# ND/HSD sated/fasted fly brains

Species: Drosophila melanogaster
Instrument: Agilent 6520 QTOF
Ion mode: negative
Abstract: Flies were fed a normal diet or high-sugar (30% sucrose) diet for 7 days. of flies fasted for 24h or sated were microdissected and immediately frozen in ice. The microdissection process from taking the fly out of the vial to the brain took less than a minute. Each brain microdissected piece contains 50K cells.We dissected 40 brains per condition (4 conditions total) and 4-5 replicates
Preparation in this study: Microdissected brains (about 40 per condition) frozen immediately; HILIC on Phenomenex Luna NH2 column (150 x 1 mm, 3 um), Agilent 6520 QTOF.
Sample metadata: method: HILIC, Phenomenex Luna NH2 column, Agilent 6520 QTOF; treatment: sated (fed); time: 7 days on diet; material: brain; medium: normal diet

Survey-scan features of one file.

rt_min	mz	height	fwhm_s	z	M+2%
27.14	275.879	1.0e3	11	-	-
27.14	595.792	1.0e3	11	-	-
27.14	597.819	7.1e2	12	-	-
27.14	193.053	6.5e2	22	-	-
27.16	455.835	1.8e3	360	-	-
27.16	413.875	1.8e3	5	-	-
27.16	207.000	7.6e2	17	-	-
27.18	399.863	1.4e3	57	-	-
27.18	212.918	8.5e2	10	-	-
27.18	362.893	6.7e2	31	-	-
27.18	521.845	6.5e2	38	-	-
27.19	458.830	2.2e3	199	-	-
27.19	760.766	1.1e3	15	-	-
27.21	314.895	1.0e3	11	-	-
27.21	491.797	6.5e2	12	-	-
27.23	520.847	1.6e3	97	-	-
27.23	276.116	1.2e3	7	-	-
27.23	622.822	1.2e3	102	-	-
27.23	1000.926	8.9e2	46	-	-
27.23	956.973	7.2e2	18	-	-
27.24	235.182	1.9e3	28	-	-
27.24	432.831	8.8e2	20	-	-
27.24	621.825	7.5e2	35	-	-
27.24	698.753	7.2e2	12	-	-
27.24	459.830	6.6e2	19	-	-
27.26	477.288	1.0e3	9	-	-
27.28	501.839	1.4e3	117	-	-
27.28	563.370	1.1e3	8	-	-
27.28	330.982	7.5e2	27	-	-
27.29	416.872	1.6e3	72	-	-
27.29	719.329	7.8e2	9	-	-
27.31	914.719	7.9e2	12	3	-
27.31	380.969	7.3e2	9	-	-
27.33	283.263	8.6e2	21	-	-
27.34	430.976	6.5e2	8	-	-
27.36	617.418	1.6e3	9	1	-
27.36	747.358	1.0e3	11	-	-
27.36	253.021	8.9e2	23	-	-
27.36	381.904	7.4e2	57	-	-
27.36	317.890	6.6e2	23	-	-
27.38	281.250	1.4e3	19	-	-
27.38	591.403	7.8e2	8	-	-
27.38	780.479	7.7e2	13	1	-
27.38	693.446	7.1e2	7	-	-
27.38	774.388	6.6e2	5	-	-
27.39	196.906	1.2e3	32	-	-
27.39	925.078	8.5e2	10	-	-
27.39	827.412	7.8e2	3	-	-
27.39	337.065	6.9e2	22	-	-
27.41	695.464	1.9e3	12	1	-
27.41	314.900	1.0e3	6	-	-
27.41	1030.013	7.5e2	38	-	-
27.41	356.994	7.1e2	10	-	-
27.41	247.043	6.9e2	6	-	-
27.41	434.971	6.9e2	37	-	-
27.43	851.417	1.9e3	10	-	-
27.43	825.404	8.9e2	9	-	-
27.43	929.394	8.1e2	9	-	-
27.43	492.804	6.6e2	14	-	-
27.44	645.456	1.4e3	4	-	-
27.44	827.422	1.2e3	7	1	-
27.44	801.407	1.1e3	9	1	-
27.44	775.453	8.4e2	13	-	-
27.44	933.079	7.9e2	12	3	-
27.44	192.071	7.0e2	24	-	-
27.44	379.912	6.6e2	8	-	-
27.46	265.148	2.0e3	13	-	-
27.46	671.466	1.6e3	11	1	-
27.46	339.896	1.3e3	36	-	-
27.46	416.270	1.1e3	34	-	-
27.46	644.498	9.6e2	8	-	-
27.46	931.414	9.6e2	12	1	-
27.46	150.938	8.6e2	40	-	-
27.46	209.933	7.8e2	12	-	-
27.48	293.178	8.1e2	35	-	-
27.48	782.495	7.2e2	12	-	-
27.49	829.432	1.1e3	11	-	-
27.49	700.800	7.9e2	23	-	-
27.49	285.100	7.7e2	41	-	-
27.49	168.963	6.8e2	15	-	-
27.51	855.451	1.3e3	11	-	-
27.51	786.530	7.7e2	25	1	65
27.51	227.201	6.9e2	25	-	-
27.53	699.498	1.6e3	9	1	-
27.53	366.885	7.5e2	14	-	-
27.54	475.298	1.4e3	10	-	-
27.54	633.262	6.6e2	12	-	-
27.54	859.531	6.6e2	24	-	-
27.56	631.254	1.6e3	8	-	-
27.56	314.901	1.2e3	21	-	-
27.56	673.479	1.0e3	12	-	-
27.56	339.899	9.0e2	30	-	-
27.56	174.058	7.5e2	16	-	-
27.58	353.862	1.0e3	7	-	-
27.58	595.788	9.8e2	25	-	-
27.58	233.045	8.9e2	13	-	-
27.58	502.837	8.8e2	73	-	-
27.58	213.014	7.1e2	11	-	-
27.59	283.265	1.7e3	28	-	-
27.61	379.908	8.1e2	28	-	-
27.61	760.773	7.5e2	30	-	-
27.61	289.908	6.5e2	10	-	-
27.64	193.056	7.9e2	17	-	-
27.64	551.818	7.6e2	42	-	-
27.64	635.282	6.6e2	6	-	-
27.64	285.097	6.6e2	12	-	-
27.66	259.919	1.3e3	14	-	-
27.66	330.914	1.2e3	87	-	-
27.66	285.048	9.8e2	81	-	-
27.68	760.765	8.7e2	42	-	-
27.68	742.537	8.6e2	33	-	-
27.68	254.907	8.6e2	53	-	-
27.68	728.558	8.2e2	48	-	-
27.69	253.017	7.7e2	8	-	-
27.69	1002.929	7.1e2	13	-	-
27.69	417.075	6.7e2	10	-	-
27.71	287.913	1.1e3	50	-	-
27.71	593.781	6.9e2	46	-	-
27.73	672.754	8.1e2	44	-	-
27.73	550.774	6.5e2	14	-	-
27.74	212.911	8.1e2	6	-	-
27.76	166.024	9.0e2	25	-	-
27.76	233.042	7.4e2	7	-	-
27.78	176.047	1.1e3	16	-	-
27.78	272.881	8.2e2	18	-	-
27.78	968.000	7.3e2	42	-	-
27.79	209.935	9.1e2	70	-	-
27.81	353.857	1.1e3	18	-	-
27.81	143.108	8.6e2	31	-	-
27.81	516.808	7.4e2	7	-	-
27.84	477.840	1.7e3	137	-	-
27.84	596.813	1.2e3	29	1	-
27.86	710.470	8.3e2	10	-	-
27.86	658.787	7.5e2	20	-	-
27.88	432.833	7.1e2	19	-	-
27.88	735.767	6.7e2	27	-	-
27.89	285.051	8.9e2	13	-	-
27.89	613.788	6.8e2	14	-	-
27.91	208.070	1.5e3	62	-	-
27.91	596.807	9.4e2	30	-	-
27.91	691.974	7.6e2	18	-	-
27.91	319.888	6.7e2	21	-	-
27.93	364.890	1.3e3	117	-	-
27.93	291.086	1.0e3	52	-	-
27.93	550.767	9.0e2	34	-	-
27.93	491.797	7.0e2	12	-	-
27.94	214.914	1.9e3	89	-	-
27.94	553.819	1.1e3	99	-	-
27.94	353.859	1.1e3	31	-	-
27.94	150.938	1.0e3	20	-	-
27.94	174.060	9.9e2	13	-	-
27.94	176.933	8.9e2	19	-	-
27.96	612.786	1.4e3	96	-	-
27.96	155.061	9.6e2	79	-	-
27.96	516.800	8.1e2	9	-	-
27.96	551.816	8.0e2	20	-	-
27.96	431.834	7.5e2	35	-	-
27.98	137.936	1.2e3	66	-	-
27.98	366.887	7.9e2	57	-	-
27.98	198.953	7.9e2	6	-	-
27.98	400.863	6.7e2	29	-	-
27.98	700.794	6.7e2	55	-	-
27.99	399.864	1.3e3	40	-	-
27.99	311.905	1.3e3	75	-	-
27.99	710.973	1.2e3	43	2	-
27.99	697.466	8.5e2	17	2	-
28.01	413.875	1.4e3	10	-	-
28.01	114.926	9.8e2	55	-	-
28.01	293.177	8.5e2	28	-	-
28.01	416.271	7.2e2	43	-	-
28.01	312.987	6.5e2	8	-	-
28.03	723.982	1.6e3	47	2	-
28.03	379.907	7.3e2	30	-	-
28.03	199.172	7.2e2	7	-	-
28.03	276.927	6.9e2	9	-	-
28.04	724.484	1.3e3	39	-	-
28.04	339.894	1.0e3	11	-	-
28.04	810.462	8.4e2	40	-	-
28.04	141.016	7.7e2	23	-	-
28.04	168.963	7.4e2	9	-	-
28.04	811.467	7.3e2	39	-	-
28.06	257.925	2.1e3	58	-	-
28.06	173.077	1.3e3	44	-	-
28.06	138.937	1.0e3	43	-	-
28.06	117.000	7.2e2	15	-	-
28.06	797.454	6.8e2	31	-	-
28.06	209.065	6.5e2	8	-	-
28.08	723.480	1.7e3	178	1	-
28.08	196.904	1.5e3	37	-	-
28.08	212.914	8.9e2	8	-	-
28.08	478.837	7.8e2	58	-	-
28.09	196.906	1.3e3	15	-	-
28.09	358.880	9.9e2	135	-	-
28.09	442.872	8.8e2	9	-	-
28.09	491.801	7.2e2	12	-	-
28.09	275.882	6.8e2	11	-	-
28.09	810.964	6.8e2	39	-	-
28.09	134.973	6.5e2	30	-	-
28.11	710.474	1.5e3	60	-	-
28.13	724.982	8.8e2	13	-	-
28.13	291.088	8.7e2	8	-	-
28.13	195.035	7.7e2	8	-	-
28.13	797.956	7.1e2	25	1	-
28.14	553.822	9.8e2	12	-	-
28.14	285.097	9.5e2	13	-	-
28.14	537.804	8.2e2	20	-	-
28.14	691.983	7.1e2	17	-	-
28.14	374.852	6.8e2	12	-	-
28.14	614.776	6.7e2	9	-	-
28.14	459.830	6.6e2	46	-	-
28.16	621.827	6.5e2	50	-	-
28.19	152.931	8.1e2	28	-	-
28.21	442.869	1.1e3	29	-	-
28.21	658.794	6.7e2	16	-	-
28.23	291.085	1.1e3	21	-	-
28.23	697.467	7.4e2	7	-	-
28.24	937.480	7.8e2	21	-	-
28.24	289.910	6.5e2	24	-	-
28.26	330.910	9.7e2	14	-	-
28.28	285.049	9.2e2	22	-	-
28.28	691.971	8.1e2	9	-	-
28.28	177.040	8.0e2	42	-	-
28.29	208.069	1.4e3	74	-	-
28.29	150.935	1.1e3	27	-	-
28.29	417.075	9.5e2	6	-	-
28.31	468.237	1.4e3	20	2	-
28.31	595.783	9.7e2	20	-	-
28.33	285.101	8.6e2	12	-	-
28.33	94.981	8.2e2	31	-	-
28.33	166.024	7.4e2	12	-	-
28.34	416.871	1.1e3	7	-	-
28.34	177.043	7.2e2	9	-	-
28.34	658.785	6.6e2	13	-	-
28.36	287.913	1.2e3	57	-	-
28.36	276.931	7.2e2	18	-	-
28.36	275.882	6.6e2	27	-	-
28.38	537.810	6.6e2	11	-	-
28.39	399.863	1.2e3	43	-	-
28.39	339.901	8.3e2	9	-	-
28.41	691.973	9.6e2	15	-	-
28.41	520.851	8.8e2	7	-	-
28.41	176.931	7.5e2	33	-	-
28.43	174.058	7.9e2	24	-	-
28.43	287.911	7.6e2	9	-	-
28.44	415.874	1.5e3	48	-	-
28.44	551.820	7.0e2	30	-	-
28.46	682.790	9.2e2	79	1	-
28.46	253.020	8.4e2	62	-	-
28.48	270.937	6.8e2	8	-	-
28.51	469.247	1.0e3	31	-	-
28.51	150.935	7.8e2	11	-	-
28.51	353.861	6.8e2	5	-	-
28.53	655.788	9.4e2	34	-	-
28.53	233.042	7.6e2	10	-	-
28.54	166.021	7.2e2	16	-	-
28.56	413.874	1.3e3	24	-	-
28.56	177.042	8.5e2	17	-	-
28.58	259.921	1.5e3	33	-	-
28.58	293.177	7.2e2	56	-	-
28.59	150.937	9.9e2	42	-	-
28.59	353.856	8.4e2	72	-	-
28.59	270.930	6.9e2	6	-	-
28.59	193.055	6.8e2	21	-	-
28.61	413.824	1.5e3	45	-	-
28.61	374.854	8.4e2	116	-	-
28.63	595.776	7.5e2	9	-	-
28.63	152.930	7.2e2	80	-	-
28.63	434.970	6.6e2	54	-	-
28.64	372.868	8.8e2	34	-	-
28.64	212.914	8.5e2	7	-	-
28.66	330.916	1.0e3	40	-	-
28.66	554.818	1.0e3	26	-	-
28.66	655.794	6.9e2	66	-	-
28.68	416.872	1.2e3	113	-	-
28.68	260.919	8.3e2	34	-	-
28.68	174.059	7.0e2	16	-	-
28.69	630.797	7.1e2	57	-	-
28.69	516.807	6.5e2	16	-	-
28.71	285.049	9.6e2	35	-	-
28.71	490.804	9.4e2	14	-	-
28.74	724.485	9.1e2	17	-	-
28.76	257.925	1.6e3	37	-	-
28.76	553.816	1.1e3	32	-	-
28.76	596.812	8.6e2	17	-	-
28.76	194.903	6.5e2	12	-	-
28.78	490.798	9.3e2	10	-	-
28.78	195.032	6.5e2	6	-	-
28.79	194.936	1.8e3	24	-	-
28.79	710.970	8.3e2	10	-	-
28.81	339.899	8.6e2	7	-	-
28.81	640.782	6.9e2	70	-	-
28.83	233.046	8.3e2	31	-	-
28.84	115.076	8.2e2	25	-	-
28.86	520.848	1.2e3	30	-	-
28.86	459.827	6.9e2	30	-	-
28.86	209.937	6.7e2	17	-	-
28.88	656.793	1.3e3	73	-	-
28.89	478.836	6.6e2	7	-	-
28.91	212.917	7.4e2	9	-	-
28.93	209.068	7.3e2	16	-	-
28.94	293.891	1.7e3	123	-	-
28.96	285.095	7.2e2	10	-	-
28.98	435.086	1.7e3	13	1	-
28.98	356.994	9.8e2	103	-	-
28.98	138.937	8.4e2	47	-	-
29.01	173.077	7.8e2	64	-	-
29.01	287.913	7.0e2	23	-	-
29.04	314.901	8.6e2	38	-	-
29.04	330.912	8.3e2	5	-	-
29.04	379.910	6.5e2	18	-	-
29.06	247.046	7.9e2	7	-	-
29.08	435.081	1.4e3	26	-	-
29.08	417.075	8.0e2	56	-	-
29.09	177.042	8.5e2	20	-	-
29.09	193.054	7.0e2	25	-	-
29.13	150.934	1.0e3	14	-	-
29.13	259.923	1.0e3	16	-	-
29.13	196.906	8.7e2	13	-	-
29.13	339.896	7.6e2	18	-	-
29.16	596.809	1.1e3	34	-	-
29.16	520.851	9.9e2	13	-	-
29.16	595.790	7.3e2	54	-	-
29.18	293.889	1.3e3	10	-	-
29.19	248.975	2.1e3	8	-	-
29.19	137.936	8.4e2	11	-	-
29.19	272.879	7.9e2	11	-	-
29.23	612.780	6.8e2	6	-	-
29.24	520.845	1.1e3	9	1	-
29.24	285.096	8.8e2	8	-	-
29.24	724.492	8.2e2	5	-	-
29.24	697.465	6.9e2	81	-	-
29.26	594.776	1.4e3	74	-	-
29.26	311.902	1.2e3	15	-	-
29.26	364.891	9.1e2	69	-	-
29.26	477.837	9.0e2	12	-	-
29.26	253.018	7.5e2	24	-	-
29.26	339.901	7.3e2	21	-	-
29.31	312.982	6.5e2	21	-	-
29.34	490.802	9.9e2	27	1	-
29.34	260.920	7.8e2	59	-	-
29.36	413.824	1.0e3	27	-	-
29.38	499.841	8.7e2	19	-	-
29.41	413.875	1.1e3	38	-	-
29.41	441.872	1.0e3	29	-	-
29.43	330.911	8.0e2	13	-	-
29.44	259.920	1.5e3	35	-	-
29.44	372.867	7.0e2	47	-	-
29.44	657.792	6.9e2	58	-	-
29.46	415.870	1.2e3	12	-	-
29.46	150.937	1.0e3	29	-	-
29.46	233.045	8.0e2	20	-	-
29.46	722.472	7.0e2	55	-	-
29.48	537.808	7.2e2	66	-	-
29.48	478.835	7.1e2	39	-	-
29.49	413.871	1.1e3	5	-	-
29.49	330.916	9.2e2	15	-	-
29.49	177.039	9.1e2	11	-	-
29.49	339.895	7.1e2	8	-	-
29.51	285.099	1.3e3	54	-	-
29.51	285.050	1.1e3	16	-	-
29.51	186.975	8.8e2	11	-	-
29.51	314.900	8.0e2	4	-	-
29.51	98.952	6.7e2	16	-	-
29.53	257.926	1.5e3	21	-	-
29.53	711.479	7.4e2	24	-	-
29.54	637.785	7.2e2	51	-	-
29.56	356.992	9.2e2	18	-	-
29.58	311.908	8.2e2	16	-	-
29.59	227.203	7.7e2	52	-	-
29.61	710.971	1.1e3	10	-	-
29.63	490.799	9.3e2	32	-	-
29.64	196.907	9.6e2	8	-	-
29.64	595.777	6.9e2	9	-	-
29.66	132.937	1.6e3	216	-	-
29.66	287.910	8.7e2	18	-	-
29.66	379.910	7.2e2	30	-	-
29.68	311.904	8.8e2	10	-	-
29.68	212.915	6.7e2	11	-	-
29.69	413.866	1.2e3	10	-	-
29.69	622.823	6.8e2	75	-	-
29.71	314.904	1.0e3	10	-	-
29.71	501.839	8.3e2	48	-	-
29.73	723.978	1.4e3	9	-	-
29.73	439.876	1.1e3	110	-	-
29.73	499.841	9.4e2	68	-	-
29.73	199.171	8.8e2	36	-	-
29.73	595.783	7.1e2	41	-	-
29.74	519.848	1.5e3	103	-	-
29.74	150.934	9.9e2	4	-	-
29.74	399.864	9.8e2	43	-	-
29.74	115.077	9.5e2	39	-	-
29.74	138.938	9.5e2	18	-	-
29.76	285.047	1.1e3	55	-	-
29.76	247.049	9.5e2	7	-	-
29.76	691.975	7.7e2	23	-	-
29.78	171.136	9.3e2	10	-	-
29.78	176.930	9.3e2	26	-	-
29.78	233.043	9.2e2	5	-	-
29.79	137.937	7.4e2	59	-	-
29.81	380.904	1.2e3	63	-	-
